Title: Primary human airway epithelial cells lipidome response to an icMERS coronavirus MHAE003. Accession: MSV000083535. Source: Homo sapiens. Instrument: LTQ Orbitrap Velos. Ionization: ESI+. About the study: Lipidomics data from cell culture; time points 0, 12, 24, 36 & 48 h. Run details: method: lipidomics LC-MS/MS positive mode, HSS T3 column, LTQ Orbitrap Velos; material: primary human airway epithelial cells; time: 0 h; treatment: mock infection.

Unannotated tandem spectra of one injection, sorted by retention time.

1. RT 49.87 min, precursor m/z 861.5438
283.146 = 107 | 579.868 = 45 | 601.751 = 124 | 730.797 = 999 | 843.797 = 49

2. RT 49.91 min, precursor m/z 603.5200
135.162 = 118 | 149.197 = 84 | 159.176 = 207 | 217.157 = 87 | 289.241 = 159 | 316.177 = 371 | 476.506 = 88 | 529.772 = 131 | 545.772 = 234 | 547.699 = 251 | 558.113 = 109 | 559.274 = 81 | 567.816 = 179 | 584.806 = 98 | 585.796 = 999 | 586.774 = 202

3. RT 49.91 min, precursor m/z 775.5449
184.146 = 384 | 339.417 = 239 | 575.762 = 47 | 589.755 = 101 | 590.715 = 999 | 675.204 = 42 | 716.901 = 57 | 717.899 = 59 | 739.619 = 67 | 756.864 = 56 | 757.896 = 377 | 758.881 = 61

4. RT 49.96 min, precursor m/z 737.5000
184.186 = 696 | 185.113 = 245 | 186.183 = 173 | 476.743 = 135 | 532.578 = 230 | 551.734 = 242 | 552.698 = 437 | 553.712 = 144 | 589.858 = 201 | 596.832 = 999 | 597.948 = 274 | 645.778 = 197 | 661.791 = 158 | 675.010 = 173 | 677.820 = 150 | 679.678 = 386 | 680.657 = 434 | 693.480 = 139 | 702.771 = 216 | 705.667 = 332 | 718.767 = 590 | 719.880 = 610

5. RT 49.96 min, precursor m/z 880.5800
227.213 = 536 | 311.342 = 418 | 341.397 = 345 | 475.676 = 329 | 523.449 = 248 | 556.723 = 337 | 599.580 = 288 | 603.735 = 288 | 606.586 = 377 | 610.079 = 236 | 619.704 = 293 | 620.755 = 340 | 707.699 = 243 | 789.724 = 462 | 820.916 = 534 | 822.987 = 364 | 831.771 = 764 | 836.133 = 390 | 850.281 = 340 | 862.998 = 927 | 864.043 = 999 | 872.090 = 940

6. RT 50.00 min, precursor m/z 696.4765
184.073 = 314 | 185.076 = 125 | 186.078 = 152 | 403.202 = 62 | 419.233 = 102 | 472.193 = 71 | 480.241 = 117 | 481.240 = 90 | 495.271 = 75 | 496.268 = 68 | 511.261 = 150 | 527.255 = 539 | 528.258 = 999 | 536.301 = 231 | 537.307 = 115 | 567.321 = 249 | 583.317 = 223 | 584.321 = 909 | 592.362 = 235 | 623.383 = 161 | 640.381 = 200 | 648.426 = 183

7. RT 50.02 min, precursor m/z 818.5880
184.171 = 460 | 185.199 = 174 | 355.139 = 112 | 382.392 = 166 | 395.728 = 155 | 517.479 = 123 | 552.944 = 120 | 572.821 = 146 | 580.195 = 91 | 601.619 = 254 | 619.725 = 229 | 633.854 = 722 | 677.664 = 290 | 711.951 = 121 | 742.780 = 162 | 743.480 = 132 | 759.685 = 104 | 760.777 = 238 | 782.818 = 94 | 797.583 = 190 | 800.923 = 999 | 801.792 = 128

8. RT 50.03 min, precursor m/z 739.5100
155.092 = 132 | 184.130 = 145 | 211.076 = 164 | 265.284 = 613 | 266.130 = 57 | 303.365 = 364 | 401.363 = 321 | 419.377 = 261 | 457.361 = 246 | 475.430 = 430 | 511.791 = 45 | 529.699 = 111 | 585.671 = 60 | 598.728 = 165 | 603.735 = 999 | 604.428 = 70 | 679.704 = 166 | 680.715 = 322 | 681.779 = 82 | 683.691 = 83 | 721.804 = 104 | 722.741 = 53

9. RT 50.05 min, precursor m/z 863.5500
601.746 = 67 | 602.874 = 94 | 603.803 = 178 | 730.910 = 72 | 731.866 = 231 | 732.802 = 999 | 805.867 = 41 | 828.810 = 43 | 831.849 = 105 | 845.987 = 203 | 847.030 = 47

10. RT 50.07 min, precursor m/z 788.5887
184.083 = 163 | 602.715 = 136 | 603.706 = 764 | 730.735 = 999 | 770.865 = 81

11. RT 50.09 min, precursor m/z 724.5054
495.266 = 150 | 511.261 = 459 | 551.329 = 159 | 567.323 = 999 | 607.391 = 46 | 623.386 = 815 | 679.448 = 251

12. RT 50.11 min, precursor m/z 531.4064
111.129 = 64 | 167.210 = 41 | 273.262 = 439 | 291.278 = 348 | 345.304 = 999 | 419.297 = 54 | 475.442 = 201 | 513.556 = 624

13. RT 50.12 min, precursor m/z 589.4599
531.667 = 519 | 533.634 = 128 | 543.780 = 89 | 544.639 = 64 | 545.790 = 45 | 552.788 = 46 | 553.750 = 116 | 554.795 = 60 | 570.787 = 162 | 571.758 = 999 | 572.843 = 69

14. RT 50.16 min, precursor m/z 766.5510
184.201 = 999 | 185.126 = 262 | 186.165 = 99 | 291.328 = 87 | 347.394 = 105 | 475.296 = 120 | 476.486 = 90 | 501.712 = 91 | 526.690 = 65 | 543.643 = 66 | 623.692 = 88 | 624.922 = 68 | 625.768 = 579 | 629.892 = 122 | 630.848 = 178 | 679.650 = 849 | 706.899 = 63 | 707.864 = 86 | 708.855 = 171 | 747.916 = 216 | 748.844 = 386 | 749.740 = 631

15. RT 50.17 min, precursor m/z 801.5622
184.106 = 300 | 185.202 = 62 | 339.374 = 895 | 409.503 = 136 | 463.412 = 74 | 477.416 = 58 | 537.417 = 74 | 563.535 = 60 | 616.840 = 66 | 629.797 = 221 | 647.890 = 72 | 660.823 = 89 | 702.922 = 76 | 703.838 = 126 | 725.107 = 70 | 741.882 = 86 | 743.706 = 120 | 757.800 = 99 | 765.770 = 156 | 783.795 = 999 | 784.866 = 102 | 792.819 = 133

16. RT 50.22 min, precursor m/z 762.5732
184.107 = 805 | 185.094 = 66 | 575.684 = 410 | 576.701 = 174 | 577.674 = 999 | 603.804 = 56 | 607.006 = 43 | 621.758 = 204 | 675.605 = 77 | 703.689 = 63 | 704.768 = 341 | 744.128 = 97 | 744.767 = 306 | 745.701 = 48

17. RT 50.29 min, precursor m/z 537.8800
281.264 = 130 | 282.232 = 128 | 283.155 = 88 | 481.465 = 105 | 490.754 = 76 | 504.307 = 304 | 505.307 = 392 | 519.092 = 75 | 519.737 = 453 | 520.478 = 999 | 521.344 = 712

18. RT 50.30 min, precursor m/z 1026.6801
520.705 = 101 | 521.682 = 166 | 522.773 = 131 | 538.791 = 46 | 846.931 = 83 | 864.697 = 167 | 1008.925 = 999 | 1010.047 = 40

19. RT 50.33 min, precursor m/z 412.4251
125.151 = 85 | 128.159 = 165 | 301.318 = 999 | 301.948 = 107 | 337.376 = 136 | 349.378 = 119 | 353.415 = 247 | 356.386 = 401 | 357.266 = 91 | 364.769 = 105 | 369.667 = 93 | 378.655 = 110 | 382.714 = 144 | 403.843 = 135 | 410.712 = 213

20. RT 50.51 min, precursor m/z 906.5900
330.320 = 71 | 429.234 = 150 | 548.444 = 70 | 601.747 = 999 | 602.943 = 79 | 646.905 = 135 | 712.804 = 127 | 720.699 = 104 | 763.781 = 74 | 789.033 = 83 | 831.059 = 112 | 846.922 = 71 | 848.882 = 214 | 854.196 = 77 | 857.759 = 81 | 871.961 = 78 | 873.001 = 137 | 874.838 = 251 | 876.530 = 89 | 887.853 = 136 | 888.935 = 785 | 889.921 = 158

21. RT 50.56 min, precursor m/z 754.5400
184.128 = 863 | 184.825 = 133 | 570.704 = 195 | 571.697 = 81 | 693.854 = 108 | 694.706 = 999 | 695.696 = 498

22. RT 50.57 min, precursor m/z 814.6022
184.107 = 858 | 627.786 = 126 | 628.799 = 139 | 629.733 = 999 | 755.842 = 124 | 756.825 = 91 | 782.940 = 56 | 796.844 = 162 | 797.754 = 57

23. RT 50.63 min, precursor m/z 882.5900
577.748 = 999 | 578.632 = 45 | 627.905 = 53 | 688.799 = 107 | 697.830 = 44 | 823.903 = 54 | 824.872 = 135 | 848.026 = 56 | 850.827 = 80 | 865.092 = 164

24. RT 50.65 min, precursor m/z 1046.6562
498.495 = 61 | 499.514 = 67 | 884.898 = 999 | 885.892 = 261

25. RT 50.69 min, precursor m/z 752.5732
146.982 = 151 | 184.073 = 999 | 547.472 = 64 | 569.454 = 155

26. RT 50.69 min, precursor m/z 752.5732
184.108 = 280 | 569.637 = 189 | 693.621 = 999

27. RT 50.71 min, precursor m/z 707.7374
186.237 = 504 | 323.673 = 209 | 357.271 = 264 | 523.901 = 219 | 525.751 = 271 | 551.873 = 419 | 567.801 = 234 | 582.501 = 201 | 585.644 = 199 | 597.809 = 996 | 607.674 = 214 | 622.289 = 143 | 645.880 = 293 | 648.886 = 343 | 649.925 = 158 | 650.768 = 687 | 652.698 = 225 | 663.567 = 793 | 672.687 = 237 | 673.844 = 214 | 690.626 = 999 | 691.837 = 961

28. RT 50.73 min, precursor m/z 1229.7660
389.419 = 258 | 541.061 = 488 | 626.733 = 338 | 694.721 = 502 | 923.077 = 397 | 1009.066 = 252 | 1027.183 = 660 | 1040.319 = 217 | 1058.173 = 231 | 1068.082 = 199 | 1071.039 = 497 | 1089.991 = 201 | 1099.988 = 786 | 1101.024 = 237 | 1116.128 = 204 | 1118.318 = 623 | 1170.003 = 296 | 1195.097 = 999 | 1197.941 = 244 | 1200.124 = 566 | 1211.995 = 410 | 1213.125 = 544

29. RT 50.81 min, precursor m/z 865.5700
552.751 = 73 | 579.890 = 75 | 582.582 = 78 | 583.680 = 91 | 599.729 = 339 | 604.793 = 73 | 605.829 = 180 | 680.892 = 96 | 682.691 = 137 | 720.718 = 90 | 733.857 = 114 | 734.867 = 216 | 752.962 = 176 | 789.807 = 77 | 796.343 = 76 | 806.034 = 120 | 807.847 = 184 | 823.134 = 106 | 829.882 = 70 | 833.937 = 999 | 847.925 = 628 | 848.870 = 253

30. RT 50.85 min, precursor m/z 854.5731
184.165 = 161 | 476.712 = 84 | 575.742 = 118 | 582.458 = 82 | 594.945 = 184 | 599.703 = 144 | 603.870 = 72 | 649.105 = 84 | 669.759 = 186 | 695.825 = 159 | 700.688 = 82 | 707.730 = 114 | 794.867 = 230 | 795.938 = 88 | 796.872 = 148 | 797.794 = 94 | 808.943 = 84 | 820.807 = 287 | 822.837 = 75 | 825.212 = 83 | 836.771 = 999 | 837.990 = 342

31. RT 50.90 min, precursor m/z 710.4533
106.920 = 41 | 120.966 = 65 | 134.981 = 52 | 164.008 = 167 | 184.073 = 999 | 185.076 = 196 | 186.077 = 109 | 304.058 = 41 | 547.470 = 93 | 569.454 = 166 | 598.492 = 60 | 647.420 = 169 | 667.431 = 46

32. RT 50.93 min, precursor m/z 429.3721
173.129 = 115 | 201.217 = 999 | 219.224 = 85 | 243.307 = 80 | 319.054 = 97 | 341.156 = 243

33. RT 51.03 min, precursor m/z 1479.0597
311.383 = 410 | 485.755 = 294 | 598.627 = 348 | 665.732 = 370 | 718.606 = 363 | 730.867 = 783 | 760.965 = 468 | 773.877 = 372 | 774.716 = 393 | 787.896 = 525 | 932.007 = 340 | 990.532 = 279 | 1040.149 = 359 | 1088.293 = 329 | 1331.223 = 280 | 1392.255 = 376 | 1415.624 = 303 | 1416.778 = 667 | 1443.074 = 270 | 1444.054 = 347 | 1458.938 = 603 | 1461.609 = 999

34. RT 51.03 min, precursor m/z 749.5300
184.073 = 999 | 185.076 = 164 | 186.077 = 55 | 749.540 = 164

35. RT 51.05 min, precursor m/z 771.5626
176.992 = 40 | 184.073 = 255 | 195.002 = 999 | 577.518 = 181

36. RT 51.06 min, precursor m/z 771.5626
184.138 = 230 | 185.223 = 51 | 195.064 = 803 | 337.394 = 210 | 338.380 = 163 | 434.452 = 67 | 435.477 = 92 | 577.685 = 727 | 588.710 = 45 | 599.687 = 999 | 601.783 = 119 | 617.790 = 98 | 630.806 = 85 | 712.762 = 238 | 713.809 = 62 | 744.515 = 41 | 753.678 = 331 | 754.767 = 71

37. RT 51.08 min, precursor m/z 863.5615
308.276 = 41 | 309.376 = 40 | 555.511 = 89 | 581.496 = 42 | 603.787 = 999 | 604.538 = 71 | 606.006 = 70 | 607.563 = 70 | 722.827 = 69 | 732.005 = 91 | 732.867 = 182 | 736.374 = 54 | 766.252 = 43 | 805.943 = 62 | 845.760 = 168 | 847.129 = 42

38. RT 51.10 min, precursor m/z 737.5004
184.110 = 605 | 185.028 = 75 | 551.808 = 56 | 552.694 = 493 | 596.757 = 76 | 624.749 = 103 | 625.707 = 105 | 639.688 = 439 | 677.746 = 63 | 679.627 = 999 | 680.327 = 52 | 680.937 = 54 | 719.202 = 83 | 719.852 = 102

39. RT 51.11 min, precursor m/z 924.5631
227.200 = 999 | 228.204 = 483 | 229.207 = 61 | 255.231 = 79 | 256.236 = 54 | 281.248 = 93 | 309.278 = 677 | 310.282 = 591 | 311.285 = 112

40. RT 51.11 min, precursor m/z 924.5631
227.286 = 312 | 228.280 = 155 | 730.782 = 999 | 907.101 = 76

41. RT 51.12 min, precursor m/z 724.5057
184.073 = 130 | 493.248 = 40 | 495.265 = 54 | 549.311 = 406 | 551.328 = 88 | 605.374 = 999 | 607.391 = 53 | 661.437 = 910 | 679.448 = 90

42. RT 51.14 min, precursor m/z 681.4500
264.268 = 63 | 475.261 = 43 | 494.254 = 95 | 495.256 = 127 | 496.262 = 40 | 497.271 = 57 | 549.308 = 55 | 550.314 = 300 | 551.318 = 752 | 553.334 = 72 | 606.377 = 204 | 607.380 = 999 | 663.442 = 506

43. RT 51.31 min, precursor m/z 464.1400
109.101 = 101 | 118.843 = 66 | 119.091 = 63 | 134.136 = 67 | 149.045 = 183 | 230.831 = 65 | 246.778 = 68 | 343.016 = 331 | 359.026 = 171 | 360.029 = 197 | 361.026 = 999 | 393.346 = 65 | 431.087 = 286

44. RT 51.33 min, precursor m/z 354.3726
175.149 = 999 | 175.816 = 120 | 280.820 = 40 | 337.413 = 782

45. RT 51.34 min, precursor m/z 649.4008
175.112 = 121 | 227.200 = 343 | 228.204 = 90 | 255.232 = 330 | 256.235 = 126 | 307.109 = 221 | 331.109 = 239 | 363.172 = 500 | 387.172 = 852 | 419.234 = 56 | 425.151 = 40 | 439.203 = 110 | 481.213 = 337 | 495.265 = 287 | 537.276 = 999 | 551.329 = 41 | 593.339 = 211

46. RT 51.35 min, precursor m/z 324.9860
282.316 = 8 | 309.962 = 11 | 324.986 = 999

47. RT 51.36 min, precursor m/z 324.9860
142.158 = 61 | 181.231 = 44 | 215.078 = 46 | 226.256 = 68 | 255.311 = 90 | 267.212 = 272 | 268.321 = 85 | 269.261 = 246 | 279.325 = 117 | 280.349 = 133 | 307.372 = 999 | 308.372 = 140

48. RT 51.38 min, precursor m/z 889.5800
581.555 = 47 | 603.787 = 209 | 607.380 = 63 | 627.867 = 107 | 628.928 = 127 | 629.848 = 826 | 704.912 = 56 | 756.781 = 123 | 757.943 = 288 | 758.810 = 999 | 759.712 = 53 | 788.924 = 44 | 829.928 = 44 | 832.000 = 61 | 871.286 = 63 | 871.977 = 196

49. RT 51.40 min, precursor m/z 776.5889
184.140 = 999 | 185.125 = 45 | 387.166 = 48 | 390.371 = 55 | 556.871 = 183 | 577.821 = 671 | 590.816 = 62 | 591.811 = 620 | 621.737 = 106 | 635.667 = 70 | 717.011 = 43 | 717.953 = 113 | 718.818 = 963 | 719.425 = 65 | 733.434 = 114 | 758.803 = 316 | 759.856 = 121

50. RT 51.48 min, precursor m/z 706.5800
125.000 = 71 | 184.073 = 999 | 185.077 = 325 | 186.077 = 247

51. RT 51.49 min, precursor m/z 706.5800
184.190 = 999 | 185.097 = 350 | 186.092 = 230 | 687.805 = 201 | 688.809 = 78

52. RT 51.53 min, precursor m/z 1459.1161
703.801 = 547 | 756.795 = 774 | 770.841 = 70 | 939.861 = 999

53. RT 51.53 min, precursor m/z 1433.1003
703.760 = 566 | 730.739 = 768 | 744.850 = 78 | 913.814 = 999

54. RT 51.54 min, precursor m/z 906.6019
305.065 = 262 | 319.898 = 321 | 326.141 = 339 | 341.255 = 327 | 355.234 = 730 | 421.703 = 465 | 429.378 = 759 | 530.998 = 325 | 543.623 = 431 | 584.853 = 999 | 613.758 = 443 | 630.150 = 389 | 645.174 = 279 | 646.671 = 581 | 650.904 = 623 | 657.792 = 303 | 667.509 = 566 | 713.938 = 793 | 784.101 = 253 | 826.107 = 409 | 833.888 = 372 | 889.007 = 581

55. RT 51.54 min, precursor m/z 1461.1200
703.791 = 443 | 704.817 = 493 | 705.792 = 78 | 730.777 = 82 | 756.808 = 557 | 757.800 = 690 | 758.813 = 177 | 770.832 = 67 | 771.814 = 80 | 939.846 = 643 | 940.899 = 999 | 941.918 = 277

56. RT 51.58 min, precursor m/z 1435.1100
703.823 = 498 | 704.845 = 516 | 705.823 = 124 | 730.792 = 557 | 731.811 = 660 | 732.813 = 182 | 744.874 = 49 | 745.819 = 65 | 913.876 = 662 | 914.905 = 999 | 915.900 = 308

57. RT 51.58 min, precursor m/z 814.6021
184.143 = 159 | 627.808 = 126 | 628.734 = 132 | 629.744 = 999 | 630.638 = 50 | 796.874 = 117

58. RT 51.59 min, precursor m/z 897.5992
416.114 = 140 | 454.452 = 198 | 458.493 = 142 | 487.666 = 141 | 524.615 = 253 | 623.653 = 301 | 630.645 = 127 | 703.869 = 999 | 704.512 = 176 | 715.013 = 257 | 728.975 = 169 | 730.915 = 149 | 756.772 = 473 | 766.902 = 222 | 780.877 = 672 | 821.833 = 149 | 823.492 = 346 | 838.424 = 145 | 865.583 = 188 | 866.435 = 306 | 880.109 = 277 | 880.770 = 125

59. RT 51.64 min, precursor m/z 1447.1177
703.791 = 481 | 744.786 = 770 | 758.782 = 85 | 927.867 = 999

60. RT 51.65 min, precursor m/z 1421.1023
703.858 = 576 | 717.900 = 68 | 718.792 = 663 | 732.789 = 66 | 901.862 = 999

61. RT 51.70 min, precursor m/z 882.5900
312.668 = 180 | 451.493 = 396 | 497.494 = 165 | 511.029 = 161 | 536.737 = 184 | 547.732 = 306 | 577.714 = 859 | 579.613 = 192 | 591.692 = 348 | 599.900 = 188 | 622.528 = 241 | 688.281 = 567 | 697.911 = 284 | 708.922 = 382 | 714.800 = 217 | 807.195 = 195 | 823.651 = 163 | 825.331 = 170 | 836.181 = 411 | 847.965 = 265 | 850.498 = 468 | 864.900 = 999

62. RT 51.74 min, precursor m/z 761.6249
184.093 = 148 | 365.974 = 42 | 371.216 = 49 | 504.522 = 104 | 505.234 = 59 | 506.285 = 67 | 534.954 = 44 | 575.684 = 160 | 576.695 = 999 | 594.804 = 125 | 620.807 = 93 | 629.829 = 46 | 636.819 = 84 | 673.510 = 66 | 702.656 = 40 | 743.897 = 51 | 745.593 = 59

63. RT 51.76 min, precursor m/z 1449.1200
703.796 = 436 | 704.840 = 407 | 705.823 = 82 | 718.030 = 48 | 718.831 = 151 | 719.795 = 61 | 730.828 = 136 | 731.760 = 46 | 744.827 = 520 | 745.820 = 718 | 746.827 = 202 | 758.930 = 60 | 759.884 = 77 | 927.885 = 558 | 928.915 = 999 | 929.901 = 295
